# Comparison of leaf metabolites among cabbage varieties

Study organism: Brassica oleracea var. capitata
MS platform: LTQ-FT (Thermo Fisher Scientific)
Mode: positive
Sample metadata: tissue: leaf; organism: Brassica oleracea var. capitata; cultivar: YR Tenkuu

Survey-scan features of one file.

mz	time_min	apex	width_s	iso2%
267.951	0.11	1.9e4	10	-
265.954	0.14	2.3e4	17	-
1126.603	0.20	2.0e3	27	-
307.989	0.27	5.5e3	10	-
811.844	0.27	1.9e3	18	-
1115.524	0.30	3.7e3	15	-
265.948	0.30	2.4e3	26	-
810.307	0.30	1.6e3	20	-
1279.559	0.36	2.7e3	17	-
1104.675	0.36	2.1e3	26	-
380.034	0.39	1.0e4	8	-
1115.024	0.39	4.3e3	17	-
609.221	0.39	2.3e3	19	-
1080.528	0.39	1.6e3	13	-
1337.878	0.42	3.7e3	18	-
311.005	0.42	2.6e3	13	-
309.986	0.46	3.8e3	15	-
1217.647	0.46	1.6e3	11	-
309.004	0.49	2.7e4	15	-
1217.517	0.49	3.1e3	19	-
267.951	0.52	2.0e4	18	-
1102.562	0.52	2.1e3	26	-
1103.638	0.55	2.4e3	35	-
313.000	0.61	8.1e3	17	-
1125.762	0.61	2.1e3	33	-
821.390	0.64	3.3e3	15	-
309.986	0.64	3.3e3	17	-
308.977	0.64	3.2e3	13	-
609.419	0.64	1.6e3	13	-
1123.505	0.68	2.3e3	28	-
1218.476	0.71	3.9e3	17	-
310.006	0.71	3.6e3	17	-
1127.692	0.71	3.2e3	38	-
613.275	0.71	2.0e3	15	-
310.995	0.74	1.9e3	28	-
309.004	0.80	4.3e4	13	-
236.186	0.80	3.7e3	20	-
280.006	0.83	3.4e3	15	-
267.950	0.85	3.0e4	20	-
235.179	0.90	3.4e4	22	-
